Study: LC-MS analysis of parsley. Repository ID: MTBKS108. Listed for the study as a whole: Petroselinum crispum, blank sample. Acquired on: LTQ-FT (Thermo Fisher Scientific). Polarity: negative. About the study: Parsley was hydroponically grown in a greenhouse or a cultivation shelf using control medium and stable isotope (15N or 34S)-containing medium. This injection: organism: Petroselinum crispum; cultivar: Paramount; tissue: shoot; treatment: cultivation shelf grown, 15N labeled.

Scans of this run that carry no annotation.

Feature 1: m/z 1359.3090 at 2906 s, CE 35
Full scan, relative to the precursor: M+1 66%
1301.5896 759
1341.4985 999

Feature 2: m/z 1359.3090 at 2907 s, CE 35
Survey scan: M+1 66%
593.1461 36
635.3148 999
679.2134 107
1297.4950 34

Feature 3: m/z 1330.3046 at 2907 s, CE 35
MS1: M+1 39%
485.2643 236
605.6113 718
635.2417 257
811.3550 443
839.3990 312
1217.7043 999
1241.0122 357
1297.6174 405

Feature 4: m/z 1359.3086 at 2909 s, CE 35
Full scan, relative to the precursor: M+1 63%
635.3855 999
679.0742 411
1108.5820 233
1198.3474 493

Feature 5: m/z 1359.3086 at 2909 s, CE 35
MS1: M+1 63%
594.1859 88
635.2924 999
636.3093 495
678.8861 89
679.9592 199
692.3134 42
1315.8871 111

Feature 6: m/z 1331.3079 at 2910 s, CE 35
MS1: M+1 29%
402.4430 101
564.3367 71
605.2927 986
606.2086 547
635.2400 999
636.2576 950
679.0829 431
721.7379 71
757.4818 113
844.7446 193
989.7020 162
1153.6783 266
1233.3907 208
1241.4225 106
1244.1141 212
1273.1251 181
1311.9612 689

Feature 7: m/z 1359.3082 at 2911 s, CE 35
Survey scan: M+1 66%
503.1761 216
1337.2069 235
1342.5769 999

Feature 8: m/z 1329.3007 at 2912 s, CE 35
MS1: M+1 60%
447.2419 54
593.2198 73
605.1951 488
606.4269 320
624.9921 37
635.3453 999
636.2951 908
649.2318 30
678.9613 77
1138.6060 54
1241.8097 226
1285.4561 136
1286.0625 161
1311.8853 161

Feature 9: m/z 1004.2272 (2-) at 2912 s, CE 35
381.3583 31
472.9286 40
539.4873 46
547.3462 47
557.3904 84
559.1614 39
605.2434 88
606.2107 42
649.3852 67
650.4604 51
662.6747 33
679.4415 40
749.8508 64
792.0546 39
809.5293 61
827.5581 999
828.5870 133
841.6249 192
842.6713 127
845.3518 87
855.2494 38
872.9082 40
900.2533 160
904.8627 90
915.4467 464
919.2179 50
953.4556 31
954.9008 34
959.7883 148
960.7086 76
967.1920 57
971.5155 192
972.6248 33
985.5254 309
1328.7645 49

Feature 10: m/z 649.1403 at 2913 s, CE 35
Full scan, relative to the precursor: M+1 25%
255.1160 74
301.0623 76
339.0121 140
464.3527 108
492.3477 343
495.5548 122
505.5598 71
545.2598 222
563.4462 63
577.5007 72
605.4792 999
631.2814 975

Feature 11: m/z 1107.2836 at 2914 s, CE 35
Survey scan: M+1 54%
360.2944 55
457.2624 84
564.3323 539
565.4192 398
603.4669 70
605.2863 174
606.3591 966
654.6457 111
678.1576 300
686.2828 64
749.4955 299
783.6832 324
799.3460 193
800.3737 73
820.0894 39
875.0341 52
880.4362 125
895.1998 257
927.3844 97
945.3972 288
960.4939 116
993.5286 70
1059.6715 33
1062.6093 417
1063.3398 350
1086.8276 317
1087.5153 82
1088.9827 999
1089.9392 172

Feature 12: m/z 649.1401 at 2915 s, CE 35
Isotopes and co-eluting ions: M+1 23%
299.2430 91
300.1625 637
313.3912 196
315.2601 72
325.2570 68
349.2349 194
355.1285 67
361.3030 112
403.2745 104
419.2720 81
472.3921 78
479.2816 441
491.2455 104
492.4734 140
545.3734 333
563.2555 396
570.3229 342
576.7216 476
586.8773 363
605.2958 999
617.3965 82
621.6940 63
630.9985 577

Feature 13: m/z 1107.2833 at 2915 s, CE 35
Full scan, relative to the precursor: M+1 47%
417.2734 58
429.3677 52
458.4485 45
513.0880 154
545.2104 137
605.4176 802
606.6261 314
678.3979 124
739.4861 43
854.2228 52
927.5331 114
930.2710 162
931.4448 144
943.6810 242
974.0854 151
976.3044 127
984.6034 82
1021.5857 308
1048.4053 155
1062.4507 108
1070.3250 149
1075.9603 65
1086.4371 97
1087.3274 999
1088.0815 723
1089.4062 180

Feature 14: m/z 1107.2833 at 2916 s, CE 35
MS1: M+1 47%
503.4277 127
545.4832 177
546.1178 84
683.9858 999
707.4061 122
725.2645 432
838.3909 459
851.2610 542
925.1560 247
927.5546 187
931.6378 105
963.4803 148
1017.8379 278
1025.5209 213
1063.2273 271
1075.4966 382
1078.0388 140
1090.6831 174

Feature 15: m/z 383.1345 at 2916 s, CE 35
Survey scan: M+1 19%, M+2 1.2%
163.9884 292
178.9968 999

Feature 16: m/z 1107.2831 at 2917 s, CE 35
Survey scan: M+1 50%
465.2676 371
520.1356 256
605.0448 207
620.4559 999
661.3273 183
800.4491 139
879.1044 245
929.5027 127
931.6228 482
1019.5276 165
1045.0488 965
1059.7158 639
1062.3741 459
1063.9338 306
1075.3907 115
1087.9785 825
1088.8499 383

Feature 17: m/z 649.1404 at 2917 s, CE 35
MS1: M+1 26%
605.2260 999
631.3028 70

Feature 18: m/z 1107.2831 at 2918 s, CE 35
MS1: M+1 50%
457.1802 258
532.1948 659
930.1836 810
945.2217 180
948.3315 442
961.0654 568
1048.3950 205
1063.9463 999
1076.1287 373

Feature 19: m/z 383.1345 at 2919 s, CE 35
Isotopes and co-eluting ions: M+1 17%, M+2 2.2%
164.0666 265
179.0329 999

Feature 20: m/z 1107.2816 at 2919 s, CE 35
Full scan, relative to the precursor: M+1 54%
594.3967 440
635.5577 305
636.3813 705
661.3710 286
681.4345 143
746.2996 410
842.3562 395
931.6262 277
950.1655 93
969.9166 877
1028.1486 367
1063.6302 134
1089.1986 422
1090.0999 999

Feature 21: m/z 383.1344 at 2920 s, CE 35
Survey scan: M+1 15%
163.9766 240
179.0095 999

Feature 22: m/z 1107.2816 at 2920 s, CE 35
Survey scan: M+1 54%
597.1548 132
668.9553 999
709.9655 365
733.5513 356
798.7288 237
908.8624 158
933.2335 646
1023.1279 542
1028.4431 113
1029.6189 278
1047.2432 470
1065.2971 339
1090.1604 883
1091.5736 502

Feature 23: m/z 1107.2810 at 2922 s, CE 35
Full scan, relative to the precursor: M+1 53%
457.1455 178
553.0164 61
593.4076 111
793.8223 492
857.6234 162
933.6062 999
969.5109 79
1065.6694 176
1073.4863 42
1091.4395 148

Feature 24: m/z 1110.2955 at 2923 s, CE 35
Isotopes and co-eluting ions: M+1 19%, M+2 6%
469.3878 139
631.2590 159
678.7971 376
709.5326 308
801.4604 603
915.5356 456
933.4843 753
934.3510 208
950.6399 183
972.5664 119
1064.9163 376
1065.5195 208
1087.7749 578
1090.3071 131
1091.5491 999

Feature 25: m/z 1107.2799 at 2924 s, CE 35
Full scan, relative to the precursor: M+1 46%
519.2587 718
791.3296 167
933.5208 344
945.3380 294
1064.5790 887
1065.6545 999
1077.3149 437
1091.2384 516

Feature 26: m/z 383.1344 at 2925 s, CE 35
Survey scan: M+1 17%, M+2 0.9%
163.9764 246
165.0324 215
179.0659 959
180.0300 999

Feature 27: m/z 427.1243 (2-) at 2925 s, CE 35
240.3079 804
265.2459 706
283.1008 226
299.3766 470
307.2606 512
308.1387 128
309.1587 196
313.1896 187
326.8881 229
353.2054 999
378.0616 426
379.2285 178
383.2682 617
385.3696 177
391.4820 80
396.4826 287

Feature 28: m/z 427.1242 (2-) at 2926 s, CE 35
136.9306 42
138.7027 46
143.1592 99
144.9295 254
155.1026 84
163.0409 31
178.9698 146
205.3622 104
220.9455 105
247.2276 164
283.0893 211
290.1376 67
291.2179 270
307.1064 999
339.3160 136
341.4202 276
347.0674 444
349.5483 146
365.0718 111
367.2750 180
369.1435 53
371.1221 50
377.3091 310
381.1429 128
383.2925 867
409.4029 403

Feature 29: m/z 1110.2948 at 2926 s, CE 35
491.0753 456
519.5454 449
615.2194 590
929.5416 411
933.7627 999
934.5579 255
1078.3756 687
1091.5398 98

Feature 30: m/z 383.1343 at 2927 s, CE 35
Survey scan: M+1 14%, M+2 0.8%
164.0134 261
164.9782 178
179.0572 999
180.0921 756

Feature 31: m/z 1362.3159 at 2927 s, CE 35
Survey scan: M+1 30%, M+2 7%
679.8143 995
862.5980 999

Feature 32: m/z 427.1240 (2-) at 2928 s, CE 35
130.9721 141
144.9303 408
229.4405 55
231.2825 184
233.3110 269
255.0501 224
265.2531 85
282.8978 40
291.0382 169
306.9909 999
308.2312 235
311.2457 293
365.2162 78
384.3733 175
391.2679 90
398.9140 153
399.5592 75
400.1610 244
409.2121 139
412.0490 440

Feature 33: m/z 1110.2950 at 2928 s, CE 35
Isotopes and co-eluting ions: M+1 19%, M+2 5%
731.6012 239
847.9838 314
848.8019 520
933.3673 581
934.6122 999
1029.2205 222
1050.5223 372
1065.3857 99
1091.2861 712

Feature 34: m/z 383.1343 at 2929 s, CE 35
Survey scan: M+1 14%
163.9771 261
165.0573 182
179.0043 999
180.1071 791

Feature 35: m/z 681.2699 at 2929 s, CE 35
523.3214 46
589.2896 95
621.2827 373
631.3206 73
637.2101 999
649.3682 557
663.3566 146

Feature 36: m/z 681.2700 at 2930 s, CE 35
523.3008 35
589.3369 128
621.2680 406
631.2574 92
635.2465 36
637.2244 999
649.3068 737
663.3608 176

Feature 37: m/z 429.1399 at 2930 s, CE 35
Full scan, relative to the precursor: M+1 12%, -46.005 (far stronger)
134.9319 269
207.1531 145
309.2477 999
324.1652 674
327.1343 151
329.3550 873
339.2225 86
349.1217 229
357.2263 526
367.6581 475
369.1101 623
385.3053 107
401.3759 895
402.1261 269
411.4777 179

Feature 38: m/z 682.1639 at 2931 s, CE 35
523.2823 52
589.3386 130
590.3538 43
621.3232 718
622.2946 259
631.3798 132
632.4542 58
638.4154 41
649.3299 999
650.3785 399
663.2687 295
664.2961 91

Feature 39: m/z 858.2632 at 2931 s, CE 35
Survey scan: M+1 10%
384.2388 460
631.4857 419
694.1208 360
736.9750 303
740.6054 390
769.3387 105
771.5926 105
813.3888 332
814.1964 512
825.3553 231
839.4572 999

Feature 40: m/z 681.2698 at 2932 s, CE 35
523.2666 60
589.2555 123
620.4090 40
621.3393 597
631.3737 115
635.3146 36
637.2086 999
649.2911 898
663.2786 206
